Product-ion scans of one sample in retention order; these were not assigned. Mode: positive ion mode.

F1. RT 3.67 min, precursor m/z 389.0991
- 166.0500, 100.0%
- 196.0604, 62.9%
- 149.0234, 47.1%
- 224.0555, 15.1%
- 167.0536, 8.5%
- 153.0545, 7.8%
- 110.0611, 6.7%
- 138.0564, 6.0%
- 137.0487, 6.0%
- 197.0663, 5.5%
- 251.0698, 4.6%
- 95.0499, 4.6%
- 194.0472, 4.5%
- 167.0362, 4.4%

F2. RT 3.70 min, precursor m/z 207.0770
- 166.0500, 100.0%
- 84.9598, 88.9%
- 143.9969, 37.0%
- 102.9703, 16.9%
- 125.9863, 15.0%
- 167.0535, 10.8%
- 120.9808, 6.2%
- 207.0768, 4.6%
- 149.0599, 3.9%
- 162.0074, 3.7%

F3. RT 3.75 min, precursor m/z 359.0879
- 166.0500, 100.0%
- 194.0448, 14.6%
- 167.0534, 10.2%
- 138.0550, 4.7%
- 110.0601, 3.6%
- 221.0558, 3.6%

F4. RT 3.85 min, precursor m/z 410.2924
- 254.1750, 100.0%
- 410.2911, 86.8%
- 255.1787, 20.3%
- 168.1021, 11.7%
- 180.1409, 9.4%
- 361.0232, 8.8%
- 254.1498, 5.3%
- 121.0663, 5.0%
- 394.2666, 4.6%
- 337.2115, 3.5%
- 325.1935, 3.4%
- 81.0709, 3.1%

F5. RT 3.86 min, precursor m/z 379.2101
- 254.1750, 100.0%
- 379.2095, 45.5%
- 255.1784, 8.9%
- 269.1742, 8.4%
- 81.0707, 4.2%
- 95.0864, 3.9%
- 93.0710, 3.6%
- 107.0866, 3.3%
- 149.1350, 3.3%
- 236.1685, 3.3%
- 121.1023, 3.1%

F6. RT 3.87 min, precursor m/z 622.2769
- 622.2767, 100.0%
- 493.2344, 74.4%
- 349.1817, 25.8%
- 494.2366, 23.4%
- 278.0749, 16.9%
- 475.2242, 9.1%
- 184.0761, 7.7%
- 604.2780, 6.7%
- 221.0569, 6.4%
- 495.2401, 6.1%
- 350.1893, 5.1%
- 177.0659, 4.7%
- 251.0678, 4.7%
- 605.2653, 4.3%

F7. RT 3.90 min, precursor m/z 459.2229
- 292.1652, 100.0%
- 136.0618, 50.5%
- 265.1546, 45.1%
- 209.0922, 24.1%
- 152.0727, 22.7%
- 293.1687, 18.2%
- 178.0499, 15.0%
- 152.0586, 10.3%
- 150.0571, 10.3%
- 235.1446, 9.1%
- 222.0912, 8.7%
- 266.1618, 7.5%
- 121.0663, 7.0%
- 191.0839, 6.7%

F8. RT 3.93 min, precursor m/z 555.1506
- 177.0547, 100.0%
- 331.0814, 63.5%
- 299.0545, 52.3%
- 555.1498, 50.5%
- 329.0649, 45.3%
- 145.0305, 28.5%
- 330.0709, 24.4%
- 284.0725, 23.4%
- 332.0905, 20.5%
- 208.0764, 18.9%
- 312.0672, 16.4%
- 169.0516, 14.7%
- 315.0555, 14.3%
- 181.0512, 13.3%

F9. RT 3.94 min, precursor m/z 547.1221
- 547.1212, 100.0%
- 184.0734, 88.1%
- 352.0554, 55.7%
- 201.0522, 21.5%
- 353.0609, 20.9%
- 218.0554, 15.0%
- 187.0371, 13.7%
- 86.0973, 8.5%
- 121.0660, 5.5%

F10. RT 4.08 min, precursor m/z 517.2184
- 405.2251, 100.0%
- 406.2277, 27.0%
- 517.2174, 23.2%
- 349.2046, 9.5%
- 137.0614, 9.0%
- 134.9827, 5.3%
- 133.1019, 4.6%
- 184.0748, 4.4%
- 405.1761, 4.2%

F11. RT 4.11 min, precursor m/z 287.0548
- 287.0547, 100.0%
- 90.9767, 13.4%
- 220.9347, 5.4%
- 240.9099, 2.7%
- 123.1181, 2.3%
- 165.1158, 2.3%
- 186.9705, 2.3%
- 137.0614, 2.1%
- 121.0667, 1.4%
- 153.0202, 1.4%
- 202.1104, 1.4%
- 81.0707, 1.3%
- 124.0879, 0.8%
- 222.9018, 0.7%

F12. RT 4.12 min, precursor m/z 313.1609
- 209.1150, 100.0%
- 248.9007, 16.4%
- 210.1184, 12.1%
- 266.9113, 11.6%
- 84.9608, 7.3%
- 178.0524, 6.2%
- 220.9085, 6.0%
- 81.0706, 6.0%
- 192.9129, 5.7%
- 194.1552, 4.4%
- 189.1149, 3.7%
- 232.9313, 3.5%
- 86.0970, 3.4%
- 109.1024, 3.3%

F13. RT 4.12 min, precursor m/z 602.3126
- 455.2581, 100.0%
- 184.0736, 59.2%
- 456.2604, 30.3%
- 563.1669, 8.3%
- 81.0706, 8.1%
- 352.2366, 7.5%
- 231.0463, 6.3%
- 272.1204, 5.9%
- 93.0706, 4.2%
- 102.8523, 4.0%
- 86.0976, 3.7%
- 82.9967, 3.5%

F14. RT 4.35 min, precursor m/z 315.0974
- 297.0867, 100.0%
- 150.0552, 98.9%
- 315.0973, 46.9%
- 194.0449, 23.0%
- 298.0899, 20.5%
- 166.0501, 18.2%
- 282.0627, 10.1%
- 151.0585, 9.5%
- 95.0493, 7.3%
- 232.9319, 4.8%

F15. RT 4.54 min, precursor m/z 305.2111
- 105.0701, 100.0%
- 305.2148, 72.0%
- 81.0701, 68.0%
- 289.1797, 60.0%
- 125.0963, 47.2%
- 135.0804, 46.9%
- 119.0858, 42.2%
- 107.0857, 40.2%
- 95.0855, 37.1%
- 91.0543, 35.4%
- 145.1013, 35.0%
- 275.2012, 33.1%
- 79.0546, 33.1%
- 273.1853, 32.7%

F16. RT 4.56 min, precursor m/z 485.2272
- 373.2353, 100.0%
- 374.2392, 28.3%
- 485.2269, 27.4%
- 134.9820, 16.6%
- 469.2334, 13.5%
- 179.1458, 7.7%
- 319.1110, 7.5%
- 81.0708, 6.8%
- 391.2536, 5.6%
- 121.1025, 5.0%
- 375.2480, 4.0%
- 398.1974, 3.5%
- 95.0864, 3.5%

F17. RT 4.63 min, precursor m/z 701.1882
- 147.0443, 100.0%
- 371.1131, 25.9%
- 331.0813, 17.3%
- 181.0497, 15.6%
- 148.0475, 9.8%
- 119.0493, 7.8%
- 372.1167, 6.3%
- 332.0850, 3.7%
- 91.0543, 3.1%

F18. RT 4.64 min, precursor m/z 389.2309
- 389.2306, 100.0%
- 149.0236, 55.4%
- 121.0650, 19.2%
- 193.1226, 18.6%
- 358.2015, 14.3%
- 349.1693, 10.2%
- 326.1752, 5.4%
- 167.0344, 5.3%
- 367.1839, 3.6%
- 166.0524, 3.6%
- 359.2048, 3.4%
- 269.1060, 3.3%
- 225.1517, 2.6%
- 229.0779, 2.5%

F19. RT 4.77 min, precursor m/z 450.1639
- 285.1208, 100.0%
- 140.0684, 36.9%
- 361.2351, 19.7%
- 286.1239, 18.4%
- 88.0394, 8.3%
- 133.0649, 7.6%
- 404.3161, 7.6%
- 188.0321, 6.8%
- 144.1021, 6.8%
- 285.0914, 4.9%
- 362.2387, 4.9%
- 263.1657, 4.3%
- 405.3275, 3.7%
- 214.0384, 3.6%

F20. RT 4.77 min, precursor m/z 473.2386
- 263.1390, 100.0%
- 264.1422, 20.4%
- 136.0620, 17.4%
- 166.0501, 10.7%
- 263.1125, 4.5%

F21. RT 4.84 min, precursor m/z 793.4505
- 437.1938, 100.0%
- 438.1972, 29.2%
- 379.2459, 17.0%
- 380.2490, 4.3%
- 439.1997, 3.1%

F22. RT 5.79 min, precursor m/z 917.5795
- 551.2653, 100.0%
- 552.2703, 57.7%
- 639.2809, 24.4%
- 621.2705, 15.0%
- 553.2753, 13.9%
- 640.2849, 10.5%
- 917.5756, 9.8%
- 579.2613, 8.7%
- 479.2430, 7.6%
- 537.2515, 6.6%
- 622.2735, 5.6%
- 607.2543, 4.9%
- 493.2600, 4.5%
- 547.2335, 4.5%

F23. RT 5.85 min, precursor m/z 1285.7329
- 623.2863, 100.0%
- 545.2543, 73.0%
- 605.2758, 41.5%
- 624.2892, 37.7%
- 546.2576, 26.4%
- 573.2497, 16.1%
- 606.2791, 16.0%
- 574.2538, 5.2%
- 485.2339, 5.1%
- 625.2927, 3.6%
- 535.2700, 3.5%
- 503.2456, 3.3%
- 459.2144, 3.2%

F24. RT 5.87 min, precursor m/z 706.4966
- 495.2659, 100.0%
- 439.2033, 58.5%
- 607.3914, 52.2%
- 551.3284, 51.7%
- 663.4539, 35.5%
- 383.1409, 32.7%
- 496.2691, 27.4%
- 608.3946, 18.8%
- 552.3318, 16.5%
- 440.2066, 13.5%
- 664.4573, 13.3%
- 327.0776, 12.7%
- 384.1440, 6.3%
- 576.5071, 5.7%

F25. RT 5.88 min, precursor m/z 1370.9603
- 495.2660, 100.0%
- 663.4539, 74.9%
- 439.2033, 58.0%
- 607.3914, 47.6%
- 551.3283, 44.9%
- 664.4574, 37.4%
- 496.2690, 34.7%
- 383.1408, 23.3%
- 608.3945, 21.8%
- 552.3315, 17.0%
- 440.2065, 16.2%
- 708.5111, 7.4%
- 665.4605, 6.2%
- 327.0779, 5.6%

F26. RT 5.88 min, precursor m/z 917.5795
- 551.2655, 100.0%
- 552.2698, 55.0%
- 639.2816, 33.8%
- 621.2720, 23.7%
- 553.2758, 13.3%
- 917.5788, 13.2%
- 640.2833, 12.5%
- 622.2750, 9.8%
- 579.2607, 9.5%
- 537.2543, 9.1%
- 479.2421, 7.3%
- 503.2540, 6.5%
- 519.2468, 6.1%
- 607.2663, 6.1%

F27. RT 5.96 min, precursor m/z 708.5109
- 495.2660, 100.0%
- 607.3913, 61.4%
- 551.3286, 59.3%
- 496.2693, 53.5%
- 439.2035, 47.0%
- 663.4540, 45.3%
- 608.3949, 44.8%
- 552.3319, 36.6%
- 664.4576, 34.8%
- 383.1408, 27.9%
- 440.2067, 24.8%
- 609.3975, 13.3%
- 497.2725, 11.8%
- 327.0778, 11.3%

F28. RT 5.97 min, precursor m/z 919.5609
- 641.2602, 100.0%
- 551.2662, 91.2%
- 552.2685, 74.2%
- 642.2626, 49.0%
- 609.2343, 47.4%
- 640.2675, 38.5%
- 565.2471, 37.9%
- 595.2555, 31.2%
- 553.2750, 25.9%
- 622.2733, 25.0%
- 919.5632, 25.0%
- 521.2299, 24.5%
- 566.2592, 24.3%
- 536.2507, 21.3%

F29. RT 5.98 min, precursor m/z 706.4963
- 495.2661, 100.0%
- 439.2034, 60.3%
- 607.3914, 54.8%
- 551.3286, 52.4%
- 663.4540, 37.7%
- 383.1411, 34.0%
- 496.2694, 22.9%
- 608.3948, 17.5%
- 552.3319, 13.7%
- 327.0776, 12.5%
- 664.4579, 12.2%
- 440.2070, 12.2%
- 576.5069, 8.9%
- 384.1444, 5.6%

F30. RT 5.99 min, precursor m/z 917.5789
- 551.2656, 100.0%
- 639.2814, 51.6%
- 552.2701, 48.2%
- 621.2711, 43.5%
- 579.2606, 24.8%
- 163.1116, 20.1%
- 415.1750, 19.6%
- 622.2742, 19.0%
- 640.2842, 18.9%
- 565.2445, 18.3%
- 471.2372, 17.6%
- 641.2617, 17.4%
- 503.2472, 16.5%
- 917.5804, 16.1%

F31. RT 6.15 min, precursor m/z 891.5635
- 423.2182, 100.0%
- 613.2644, 97.7%
- 571.2544, 83.7%
- 612.2581, 80.9%
- 424.2224, 40.6%
- 614.2690, 34.4%
- 570.2623, 33.3%
- 572.2581, 28.8%
- 569.2586, 28.4%
- 539.2411, 27.8%
- 495.2398, 27.3%
- 496.2481, 22.4%
- 527.2658, 19.1%
- 891.5640, 18.6%

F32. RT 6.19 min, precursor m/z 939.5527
- 629.2253, 100.0%
- 556.1958, 75.5%
- 630.2266, 53.2%
- 557.1980, 46.9%
- 661.2549, 33.2%
- 631.2252, 21.8%
- 662.2542, 19.7%
- 497.1809, 17.7%
- 527.2048, 14.3%
- 558.1960, 12.9%
- 569.2028, 9.0%
- 524.1663, 8.9%
- 498.1947, 8.7%
- 597.2119, 8.3%

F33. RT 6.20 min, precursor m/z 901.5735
- 591.2604, 100.0%
- 531.2391, 63.5%
- 563.2664, 48.7%
- 592.2639, 44.0%
- 605.2397, 43.4%
- 545.2173, 33.8%
- 623.2865, 29.7%
- 559.2343, 27.1%
- 532.2422, 24.5%
- 515.2441, 21.1%
- 564.2692, 20.9%
- 606.2430, 19.1%
- 485.2342, 16.9%
- 503.2452, 15.3%

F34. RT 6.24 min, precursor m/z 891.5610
- 613.2642, 100.0%
- 539.2417, 93.2%
- 612.2581, 87.9%
- 571.2546, 79.9%
- 423.2181, 77.3%
- 570.2441, 34.2%
- 424.2224, 32.5%
- 572.2588, 32.1%
- 614.2673, 31.5%
- 569.2629, 24.0%
- 509.2289, 18.9%
- 891.5645, 18.4%
- 495.2395, 17.4%
- 527.2663, 15.8%

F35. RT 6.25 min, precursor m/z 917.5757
- 639.2814, 100.0%
- 503.2444, 86.7%
- 565.2441, 82.8%
- 579.2607, 72.9%
- 581.2398, 61.8%
- 917.5763, 55.7%
- 580.2643, 48.1%
- 640.2847, 46.6%
- 859.5419, 39.0%
- 599.2505, 34.4%
- 504.2471, 34.4%
- 566.2467, 30.2%
- 465.2283, 28.8%
- 607.2556, 26.5%

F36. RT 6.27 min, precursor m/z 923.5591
- 537.2261, 100.0%
- 538.2290, 40.3%
- 645.2681, 20.5%
- 923.5635, 17.8%
- 613.2432, 13.0%
- 646.2776, 9.2%
- 614.2451, 7.2%
- 629.2252, 7.0%
- 556.1973, 6.3%
- 539.2319, 5.7%
- 537.1479, 3.6%

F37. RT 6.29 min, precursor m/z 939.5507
- 629.2253, 100.0%
- 556.1960, 87.5%
- 630.2276, 59.5%
- 557.1985, 48.6%
- 661.2515, 38.5%
- 662.2548, 20.1%
- 631.2263, 18.6%
- 497.1819, 18.4%
- 601.2312, 16.3%
- 602.2329, 14.9%
- 558.1959, 13.0%
- 597.1981, 11.7%
- 569.2053, 10.7%
- 498.1833, 9.5%

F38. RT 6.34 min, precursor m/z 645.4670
- 177.0548, 100.0%
- 145.0285, 22.8%
- 178.0581, 11.5%

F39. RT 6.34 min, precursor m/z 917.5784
- 639.2821, 100.0%
- 579.2610, 95.3%
- 503.2444, 91.8%
- 565.2450, 87.6%
- 580.2654, 57.0%
- 917.5789, 54.4%
- 640.2862, 49.8%
- 504.2474, 39.3%
- 465.2297, 35.5%
- 607.2551, 34.8%
- 521.2549, 32.8%
- 566.2494, 32.3%
- 552.2733, 31.5%
- 885.5546, 22.5%

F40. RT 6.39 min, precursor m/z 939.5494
- 629.2255, 100.0%
- 556.1956, 82.0%
- 601.2305, 65.9%
- 602.2330, 62.7%
- 630.2283, 53.0%
- 557.1976, 47.7%
- 661.2516, 36.3%
- 603.2327, 32.7%
- 525.2169, 23.2%
- 662.2547, 20.6%
- 526.2183, 20.5%
- 631.2256, 16.4%
- 497.1820, 16.3%
- 558.1981, 14.5%

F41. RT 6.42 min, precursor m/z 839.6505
- 177.0548, 100.0%
- 145.0288, 36.7%
- 839.6382, 24.0%
- 178.0578, 15.9%
- 380.1783, 13.6%
- 362.1652, 9.7%
- 117.0344, 7.1%
- 436.2401, 4.9%
- 251.0931, 4.7%
- 117.0924, 4.4%
- 316.1579, 3.4%

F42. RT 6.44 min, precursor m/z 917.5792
- 639.2823, 100.0%
- 503.2447, 93.2%
- 579.2609, 86.7%
- 565.2452, 84.3%
- 917.5800, 52.3%
- 640.2853, 45.9%
- 580.2651, 45.7%
- 504.2478, 36.2%
- 566.2484, 35.1%
- 465.2289, 32.9%
- 521.2552, 31.0%
- 552.2730, 29.7%
- 607.2554, 28.7%
- 885.5526, 20.6%

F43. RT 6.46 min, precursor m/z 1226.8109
- 259.1693, 100.0%
- 203.1068, 16.2%
- 260.1726, 15.4%
- 219.1747, 8.5%

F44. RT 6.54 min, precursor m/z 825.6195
- 334.1652, 100.0%
- 352.1761, 87.2%
- 288.1592, 33.9%
- 306.1703, 28.9%
- 335.1688, 23.8%
- 262.2530, 20.3%
- 353.1788, 20.1%
- 260.1646, 18.5%
- 316.1545, 16.5%
- 270.1487, 15.3%
- 242.1538, 14.4%
- 464.3104, 6.9%
- 628.6176, 6.0%
- 117.0925, 5.6%

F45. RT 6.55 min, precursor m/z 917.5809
- 503.2445, 100.0%
- 639.2821, 89.7%
- 565.2452, 78.2%
- 579.2612, 76.8%
- 917.5807, 43.7%
- 580.2647, 43.1%
- 640.2845, 36.5%
- 504.2481, 35.8%
- 607.2554, 35.7%
- 465.2290, 35.4%
- 566.2489, 34.4%
- 521.2557, 32.3%
- 552.2737, 30.1%
- 885.5556, 25.3%

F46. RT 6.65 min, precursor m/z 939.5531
- 629.2258, 100.0%
- 556.1960, 82.3%
- 630.2283, 57.9%
- 557.1985, 46.6%
- 661.2522, 37.9%
- 662.2545, 23.7%
- 497.1813, 19.6%
- 631.2264, 17.1%
- 597.4888, 14.4%
- 137.0597, 13.9%
- 558.1959, 13.8%
- 277.1841, 10.8%
- 498.1839, 9.7%
- 569.2057, 8.6%

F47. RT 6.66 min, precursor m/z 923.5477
- 537.2267, 100.0%
- 645.2453, 52.4%
- 538.2296, 41.1%
- 646.2571, 23.8%
- 923.5441, 21.3%
- 629.2365, 15.5%
- 595.2109, 11.7%
- 613.2493, 11.1%
- 556.2075, 10.9%
- 581.2274, 10.0%
- 334.1667, 5.5%
- 539.2404, 5.5%
- 95.0864, 5.3%
- 117.0922, 4.5%

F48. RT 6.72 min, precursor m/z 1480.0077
- 539.2419, 100.0%
- 540.2455, 35.1%
- 893.5557, 16.3%
- 609.4508, 12.3%
- 894.5581, 10.4%
- 615.2715, 6.1%
- 610.4650, 3.8%
- 539.1661, 3.4%

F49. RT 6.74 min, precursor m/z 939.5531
- 629.2260, 100.0%
- 556.1960, 78.0%
- 630.2288, 54.2%
- 557.1973, 47.9%
- 661.2520, 33.3%
- 662.2551, 21.3%
- 631.2281, 15.3%
- 558.1960, 14.4%
- 497.1822, 14.0%
- 569.2048, 8.8%
- 498.1825, 8.1%
- 663.2526, 7.5%
- 524.1686, 7.4%
- 597.1998, 6.8%

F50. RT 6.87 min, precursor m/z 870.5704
- 533.2546, 100.0%
- 593.2757, 91.6%
- 592.2681, 30.5%
- 534.2576, 22.4%
- 594.2791, 20.3%
- 459.2176, 12.5%
- 460.2245, 9.3%
- 461.2325, 7.1%
- 519.2384, 3.7%

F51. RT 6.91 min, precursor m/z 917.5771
- 503.2441, 100.0%
- 579.2610, 89.4%
- 639.2821, 77.8%
- 607.2552, 75.3%
- 565.2454, 70.6%
- 885.5538, 59.2%
- 886.5556, 47.8%
- 580.2647, 45.4%
- 552.2724, 44.8%
- 521.2542, 39.3%
- 504.2475, 37.8%
- 917.5788, 35.4%
- 640.2857, 35.4%
- 547.2333, 35.0%

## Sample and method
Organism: Zea mays
Instrument: Q-Exactive
Preparation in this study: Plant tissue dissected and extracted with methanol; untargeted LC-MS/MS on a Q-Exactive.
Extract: methanol
Material: corn plant tissue
Treatment: untreated control
Project: Corn-Bacillus Interaction V
